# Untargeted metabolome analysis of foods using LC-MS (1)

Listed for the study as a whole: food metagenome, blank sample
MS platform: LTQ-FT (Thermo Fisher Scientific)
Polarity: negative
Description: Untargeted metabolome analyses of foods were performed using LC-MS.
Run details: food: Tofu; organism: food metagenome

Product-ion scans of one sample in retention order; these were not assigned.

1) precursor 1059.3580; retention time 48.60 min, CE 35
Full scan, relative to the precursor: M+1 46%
mz,intensity
1037.0543,100
999.2787,92
1015.3198,67
1040.7219,61
997.6490,44
1041.4325,30
491.2629,25
733.3621,24
980.3623,21
865.3611,20
897.5785,18
725.0459,17
552.4671,15
1043.6062,15
824.3729,15
520.5082,14
661.5281,12
842.3196,12
655.1870,11
956.1853,11
766.8616,10
593.3571,10

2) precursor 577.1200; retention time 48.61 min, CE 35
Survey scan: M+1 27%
mz,intensity
516.9688,100
408.9973,67
383.0087,40
193.0488,20
261.1018,8
279.0775,7
235.1290,7
323.0515,6
167.0769,5
365.0884,5
214.9494,5
472.9792,4
217.1586,4
341.1351,4
401.1500,4
339.0408,3
207.0839,3
349.0101,2

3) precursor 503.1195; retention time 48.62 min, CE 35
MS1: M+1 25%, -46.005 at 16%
mz,intensity
458.2773,100
253.1484,35
254.0714,35
457.2118,23
461.3219,2

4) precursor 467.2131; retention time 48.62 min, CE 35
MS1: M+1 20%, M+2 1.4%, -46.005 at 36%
mz,intensity
423.2619,100
421.2186,9
422.2738,7

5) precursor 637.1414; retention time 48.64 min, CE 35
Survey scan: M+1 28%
mz,intensity
576.9723,100
438.9419,60
223.0682,49
412.9360,38
265.1400,19
197.1140,16
291.0949,16
309.0767,13
353.0828,10
371.0663,10
395.0350,6
237.2064,6
431.1512,6
215.0370,5
368.9359,5
247.1656,4
379.2053,4
533.0003,3
208.0947,3
205.1391,2
327.1969,2
335.0248,2

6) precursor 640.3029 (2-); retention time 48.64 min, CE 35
mz,intensity
617.3748,100
618.5994,4
580.0581,4

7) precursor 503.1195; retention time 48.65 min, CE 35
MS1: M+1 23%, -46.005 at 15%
mz,intensity
458.2103,100
253.0849,38
254.0633,37
457.3030,32

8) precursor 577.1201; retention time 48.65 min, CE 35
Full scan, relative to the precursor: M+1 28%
mz,intensity
516.9869,100
408.9803,62
382.9618,36
192.9766,22
261.1459,9
235.1663,8
278.9671,7
166.9962,6
341.1967,6
364.9854,5
401.1423,5
214.9268,4
338.9981,4
472.9805,3
323.1762,3
518.1602,3
207.1627,3
217.0275,3
170.9474,2

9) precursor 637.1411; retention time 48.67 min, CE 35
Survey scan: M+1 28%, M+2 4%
mz,intensity
577.1296,100
438.9885,61
223.1135,49
413.0466,45
197.1185,20
265.1561,19
291.1823,16
309.1550,15
576.5249,15
353.1887,10
371.1370,10
394.9615,8
237.0379,7
431.1816,6
379.0535,5
369.1080,4
247.1824,4
208.0415,4
215.0772,4
617.7074,3
335.1420,2
533.1818,2

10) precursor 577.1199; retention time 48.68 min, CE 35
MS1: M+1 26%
mz,intensity
516.9771,100
408.9996,66
383.0975,34
193.0087,29
235.0760,12
278.9726,10
261.1154,8
365.1251,7
323.2056,6
401.1342,5
473.0868,5
207.0688,5
341.1477,4
217.1459,4
167.1031,4
214.9916,3
558.8652,3
339.1041,3
349.1161,2
171.0809,2

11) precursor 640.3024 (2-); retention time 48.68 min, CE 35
mz,intensity
617.3777,100

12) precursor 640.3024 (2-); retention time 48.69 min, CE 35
mz,intensity
617.3925,100

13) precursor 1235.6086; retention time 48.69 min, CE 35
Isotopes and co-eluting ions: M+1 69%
mz,intensity
1173.5242,100
1027.5503,73
1217.5708,70
909.5057,68
865.5553,39
751.6365,25
1089.5474,20
891.4265,19
1011.5760,15
819.4258,14
1045.6168,9
883.6238,7
847.6785,5
733.5823,5
703.5485,5
833.5172,4
1191.6279,4
589.5242,4
1216.7916,3
1009.7048,3
1071.6145,2

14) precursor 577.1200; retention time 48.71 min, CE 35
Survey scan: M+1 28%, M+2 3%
mz,intensity
517.0913,100
409.0172,69
383.0155,32
193.0430,27
235.1492,14
279.0502,10
261.1749,7
323.1611,7
341.0223,6
401.0777,5
215.0376,5
365.0115,5
167.0468,4
207.1647,4
339.0350,3
217.1968,2
472.9891,2
349.1387,2

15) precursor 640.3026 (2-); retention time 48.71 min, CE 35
mz,intensity
617.3865,100
580.0822,3

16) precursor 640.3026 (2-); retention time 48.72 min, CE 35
mz,intensity
617.4196,100

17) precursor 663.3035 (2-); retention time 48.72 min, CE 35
mz,intensity
631.2698,100
587.4155,57
335.2435,35
639.7983,33
645.3989,25
241.2094,22
632.3318,16
603.4175,13
618.8371,13
524.3884,12
641.2682,11
619.5921,11
633.4395,8
609.8065,8
644.5850,7
589.4051,6
319.2807,6
317.2502,6
586.8130,5
569.3007,5
273.1009,5
641.9720,4

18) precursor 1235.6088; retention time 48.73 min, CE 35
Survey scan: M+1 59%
mz,intensity
1173.5754,100
1217.5974,92
909.6174,81
1027.5334,80
865.5811,42
891.4342,22
751.5294,20
1011.4498,19
1089.6335,18
819.5653,15
883.7094,12
1045.5475,12
1009.6509,8
927.7150,6
733.4611,6
589.4512,5
1216.5239,4
1071.6597,3
569.5382,3
571.6506,3
1191.6124,3
703.4332,2

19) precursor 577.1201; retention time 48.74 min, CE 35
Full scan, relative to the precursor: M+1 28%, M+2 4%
mz,intensity
517.0192,100
409.0542,75
193.0751,30
383.0508,30
235.1148,15
365.0000,10
261.1157,9
323.0494,7
279.0211,7
341.1536,6
215.0631,5
401.1523,5
167.1194,4
472.9958,4
339.0167,3
207.1345,3
170.9889,3
217.0922,3

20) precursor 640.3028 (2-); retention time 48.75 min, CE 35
mz,intensity
617.3929,100
618.0430,3

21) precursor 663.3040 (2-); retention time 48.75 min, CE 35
mz,intensity
631.2576,100
587.4163,65
335.1794,29
639.8884,15
632.7620,12
619.1221,9
641.9915,8
1236.6160,7
524.1671,7
603.3270,7
645.2869,7
241.1603,6
545.5435,6
613.3231,6
319.1060,6
618.1440,5
617.3133,4
339.1512,4
229.2664,3
601.3641,2
292.8750,2
642.7520,2

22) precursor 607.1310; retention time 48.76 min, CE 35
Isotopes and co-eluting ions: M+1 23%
mz,intensity
546.9623,100
412.9706,35
197.0820,22
408.9609,16
261.1723,15
265.1239,14
193.1163,11
502.9533,8
463.2610,8
217.1148,6
431.1207,6
589.2103,5
505.2570,4
368.9962,4
214.8667,4
305.0002,4
309.0618,4
233.1075,3
349.2228,3
439.0418,3
371.1129,2
365.2443,2

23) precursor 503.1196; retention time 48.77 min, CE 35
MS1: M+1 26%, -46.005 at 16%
mz,intensity
458.2011,100
457.2804,57
253.0656,49
254.0711,43
443.2980,3
461.2599,2

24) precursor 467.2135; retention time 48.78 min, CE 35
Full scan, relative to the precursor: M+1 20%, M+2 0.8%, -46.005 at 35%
mz,intensity
421.2786,100

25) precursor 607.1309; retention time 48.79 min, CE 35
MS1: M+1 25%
mz,intensity
547.0535,100
412.9449,38
197.0493,25
409.0142,17
261.0847,14
193.0579,14
265.0917,13
502.9374,9
217.1383,6
463.5099,6
430.9807,6
353.0576,5
370.9886,5
565.1808,4
309.0847,4
368.9861,4
349.1093,4
305.0625,3
214.8839,3
505.3382,3
233.0473,3
438.6801,3

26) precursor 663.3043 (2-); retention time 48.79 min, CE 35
mz,intensity
631.3400,100
587.3748,61
335.1972,22
524.2937,18
640.1190,17
645.2567,16
641.9986,11
618.9319,10
569.3181,9
603.3273,7
641.1946,6
317.2180,5
273.0892,5
633.1384,5
319.1744,4
613.2899,4
617.3047,4
591.0790,3
339.3854,3
241.2664,3
515.8998,3
471.0659,3

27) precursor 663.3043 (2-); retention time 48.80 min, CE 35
mz,intensity
631.2953,100
587.2815,52
335.1701,41
640.2588,40
524.2476,17
632.4232,16
588.3467,15
645.2324,11
603.2470,11
241.1708,11
619.4424,9
642.0675,8
449.0399,6
339.2291,5
319.2226,5
610.2632,4
613.2861,4
273.1378,4
569.2873,4
1292.4564,4
336.1860,3
577.3119,3

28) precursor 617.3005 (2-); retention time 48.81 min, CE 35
mz,intensity
1073.5632,100
1074.6212,27
941.4608,7
536.4640,6
1055.4189,6
608.2903,4
1056.8007,4
544.3545,2
891.5408,2
513.3087,2
909.3879,2
586.3220,2

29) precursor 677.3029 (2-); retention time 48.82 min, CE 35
mz,intensity
654.3018,100
631.1017,13
632.4213,4
633.2429,4
658.9671,3
353.3362,3
655.3004,2
1249.6093,2

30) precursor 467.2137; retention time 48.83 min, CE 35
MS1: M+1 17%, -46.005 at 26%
mz,intensity
421.2177,100

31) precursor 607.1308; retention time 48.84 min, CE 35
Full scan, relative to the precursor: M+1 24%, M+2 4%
mz,intensity
547.0629,100
412.9813,38
197.0586,25
409.0695,20
261.0805,13
265.1418,12
193.1343,11
217.1364,7
305.0989,7
502.9442,6
431.0440,6
215.0213,5
371.0970,5
463.3524,5
349.1995,4
309.0620,4
237.1047,4
589.3283,3
182.0897,3
369.1160,3
353.0708,3
202.1162,3

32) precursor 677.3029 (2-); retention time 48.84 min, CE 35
mz,intensity
654.3311,100

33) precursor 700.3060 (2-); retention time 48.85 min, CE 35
mz,intensity
664.2308,100
677.0912,36
555.5975,27
1310.4639,26
681.1486,12
678.3901,12
1313.0016,11
640.1755,10
1309.5443,10
616.2338,9
656.7603,9
554.5289,9
1365.3748,8
653.4985,8
474.3232,7
1311.7948,7
654.6498,7
682.1628,6
655.6144,6
617.7218,6
632.2433,6
286.1347,6

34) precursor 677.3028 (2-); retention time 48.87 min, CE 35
mz,intensity
654.3389,100
631.0726,6
658.9285,3

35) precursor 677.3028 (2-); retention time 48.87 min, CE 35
mz,intensity
654.3402,100

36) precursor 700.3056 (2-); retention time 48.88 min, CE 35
mz,intensity
664.1782,100
676.9363,26
1310.7415,24
1311.6184,20
597.7939,19
555.1000,16
682.0724,15
1309.7279,14
619.2921,11
637.4745,11
651.5479,9
598.5295,9
677.8802,9
475.6436,8
613.9247,7
836.5452,6
356.8527,6
655.1166,6
1015.6372,6
639.2380,5
478.0773,4
387.5174,4

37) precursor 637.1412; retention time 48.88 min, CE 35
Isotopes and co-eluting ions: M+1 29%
mz,intensity
577.2179,100
578.3826,53
440.0881,37
605.1884,34
620.2289,30
617.4105,28
608.0634,28
462.4243,21
310.1946,16
426.3029,15
371.9875,11
489.4098,11
265.9632,11
331.0662,11
616.3666,10
530.3790,10
439.0544,10
483.6881,10
208.0863,10
534.4562,9
317.3911,9
233.1547,8

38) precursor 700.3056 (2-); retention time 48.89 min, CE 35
mz,intensity
664.2249,100
665.3055,79
1311.7875,57
679.7629,42
683.1788,42
503.2333,18
670.1262,16
677.7339,16
659.2763,15
465.4628,14
603.1151,14
638.4062,13
682.3548,13
484.7816,13
345.2977,12
526.6974,12
307.0361,11
639.5786,10
1013.4872,9
901.3594,9
555.1968,9
1335.5334,9

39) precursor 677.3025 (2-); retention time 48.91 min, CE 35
mz,intensity
654.3256,100
633.3332,2

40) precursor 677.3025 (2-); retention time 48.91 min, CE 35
mz,intensity
654.3748,100

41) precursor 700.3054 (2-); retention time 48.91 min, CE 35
mz,intensity
664.1609,100
656.2033,77
682.7991,63
679.3584,59
598.4721,49
597.3983,42
526.4326,39
1310.4928,38
654.8745,34
677.8621,30
458.3428,28
882.8054,27
1064.6650,27
556.3799,25
900.7656,23
1058.5186,23
676.9352,21
373.8362,20
613.4512,20
670.5351,20
507.1794,19
596.6498,18

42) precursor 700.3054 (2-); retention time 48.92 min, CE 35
mz,intensity
664.2162,100
665.1611,45
556.4989,26
1163.2585,22
1311.5902,22
417.2011,22
681.2943,21
677.4424,20
683.7066,18
519.4582,16
527.9636,16
526.7230,15
492.3003,14
836.7916,14
398.3625,14
991.6328,13
555.3721,12
1057.8401,11
450.2479,10
598.6467,10
1310.7904,8
655.1791,7

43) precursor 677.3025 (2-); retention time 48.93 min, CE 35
mz,intensity
654.5450,100

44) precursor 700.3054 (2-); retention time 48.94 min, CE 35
mz,intensity
665.2598,100
526.4171,94
664.3475,81
555.0502,80
1311.4843,72
425.2766,44
614.4053,40
681.2160,39
610.2584,31
552.2798,31
672.7047,28
621.6452,25
598.4089,25
641.1279,24
504.9954,24
677.9883,23
556.2567,22
987.3550,21
1293.0239,21
654.4632,20
643.5811,19
670.4354,17

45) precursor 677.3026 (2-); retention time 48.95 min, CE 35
mz,intensity
654.6053,100

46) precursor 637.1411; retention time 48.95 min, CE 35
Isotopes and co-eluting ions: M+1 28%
mz,intensity
578.2225,100
577.6069,69
223.1306,34
414.0124,23
533.9839,22
606.6615,19
224.0126,18
247.8518,17
291.3558,17
371.2149,17
265.1589,15
432.1320,14
372.0319,12
592.4692,12
439.9080,11
198.0737,11
310.1053,10
616.5782,9
593.4605,9
197.0810,9
617.5692,9
536.2913,8

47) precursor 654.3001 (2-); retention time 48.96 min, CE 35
mz,intensity
633.5353,100
552.3841,51
624.4243,49
973.5512,13
1105.5322,10
1249.4895,7
1087.5442,4
600.5935,3
573.3235,3
585.3639,3
615.4805,2
1106.6106,2

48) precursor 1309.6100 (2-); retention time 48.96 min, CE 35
mz,intensity
1205.5459,100
1291.5504,70
967.5927,67
1043.6099,45
949.3589,33
1147.5613,31
925.5302,31
1267.6219,30
835.4874,25
877.5254,18
673.5228,15
749.4313,14
791.5228,14
881.5719,13
1249.6351,13
763.4998,12
1187.4648,12
1025.4749,12
1129.6190,12
985.6383,12
587.3224,11
541.5436,7

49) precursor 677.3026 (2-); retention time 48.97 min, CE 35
mz,intensity
654.5125,100

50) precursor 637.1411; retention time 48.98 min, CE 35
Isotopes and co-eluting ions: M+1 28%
mz,intensity
616.6958,100
578.1956,78
223.1455,75
438.9949,45
577.4749,45
607.9246,42
588.9265,31
224.0752,26
265.0814,20
292.1512,17
237.9939,17
309.1552,15
571.4480,15
413.9742,15
372.1066,13
457.4141,11
310.0164,10
370.7421,10
237.2321,9
439.9714,8
197.0237,7
592.4344,7

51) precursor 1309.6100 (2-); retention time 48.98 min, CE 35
mz,intensity
1205.5117,100
967.5652,89
1291.5830,68
949.4540,49
1147.6130,44
1043.4205,40
1267.5706,34
925.5895,30
835.5276,30
877.4546,19
1249.4751,18
1025.5554,18
673.4952,16
1187.6997,16
881.4021,13
749.5278,13
763.5607,11
907.5195,9
791.5038,9
719.5258,8
767.6056,6
541.3322,6

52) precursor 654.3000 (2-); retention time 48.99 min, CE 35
mz,intensity
633.3699,100
624.4028,50
552.3727,48
1105.5239,11
973.5904,10
633.9980,9
1249.5674,9
585.4278,5
573.3738,4
600.4396,3
1087.5122,3
553.0095,3
615.3310,3
606.4417,2

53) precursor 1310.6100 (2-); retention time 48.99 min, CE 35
mz,intensity
967.4718,100
1205.5243,98
1206.5193,82
1291.5759,79
949.4279,76
835.4839,59
1292.6763,54
1043.4688,49
925.4208,41
1147.4963,39
968.6067,37
1249.5835,35
749.5262,32
950.4442,32
1267.5905,32
1268.5332,32
881.5212,31
673.5547,30
1148.6451,29
877.4010,27
1044.5660,26
1187.5952,24

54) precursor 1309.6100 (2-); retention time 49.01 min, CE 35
mz,intensity
1205.5862,100
967.5234,82
1291.5778,70
949.4619,55
1267.6221,40
1147.5747,37
925.4559,33
1043.5935,33
835.4808,28
673.5612,22
749.3773,21
881.4717,20
1025.6288,18
791.5149,17
1249.5784,16
877.4441,15
1187.4792,13
763.5372,11
985.4188,11
1061.5839,9
767.6163,8
719.4219,8

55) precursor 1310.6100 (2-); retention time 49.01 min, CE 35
mz,intensity
967.5564,100
1205.6193,96
1206.6084,60
1291.5488,53
949.3088,48
1043.4102,41
1147.5906,38
925.4586,38
1187.5449,34
835.4978,31
1267.5800,27
1292.6882,26
673.4287,24
1044.5039,22
877.4657,22
968.5638,21
1148.6013,21
950.2822,20
749.4039,18
791.4684,17
1025.4625,16
1249.2793,15

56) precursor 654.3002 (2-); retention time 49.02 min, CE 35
mz,intensity
633.3547,100
624.4074,55
552.3270,40
973.4871,10
633.9826,10
1249.4995,9
1105.5553,9
1087.5221,4
553.0127,4
573.4551,4
615.4571,2
600.3936,2
1106.3969,2

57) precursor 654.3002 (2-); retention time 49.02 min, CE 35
mz,intensity
633.6046,100
624.5864,55
552.5757,44
1105.6304,7
1249.5151,7
973.6055,7
573.4438,4
974.4803,3
585.4025,3
1250.6354,3
1087.4222,2
615.6301,2

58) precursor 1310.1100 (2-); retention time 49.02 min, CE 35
mz,intensity
1205.5863,100
967.4908,76
949.3289,60
1291.6221,60
1267.6862,45
1043.5006,42
1147.6187,36
925.3506,35
877.5074,25
673.4938,24
749.5112,23
1898.6511,22
835.4935,22
1187.5814,18
881.4337,16
1249.5977,16
791.5284,16
1025.4620,13
1206.6445,10
763.4943,10
907.6240,10
1061.6160,10

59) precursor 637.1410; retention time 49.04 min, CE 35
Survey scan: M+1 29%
mz,intensity
576.9390,100
438.9243,72
223.0829,61
413.0540,45
265.1727,21
197.0996,17
291.1812,15
309.0648,15
371.0135,11
353.1156,10
237.0611,8
431.1902,7
394.8717,7
247.0881,6
214.9765,4
369.1063,4
379.1167,4
208.0737,3
532.5610,3
616.3547,3
233.0964,2

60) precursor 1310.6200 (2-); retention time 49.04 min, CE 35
mz,intensity
1205.4971,100
967.4886,90
1206.5049,76
949.4221,75
1291.5474,61
1043.6360,60
1292.5474,56
1147.6262,48
925.5034,42
950.5736,38
1267.5525,35
877.4952,35
968.5541,34
1148.5948,32
835.4867,30
1249.6284,27
673.5082,26
1044.4412,25
1187.6731,25
926.5073,23
749.5007,22
674.5709,20
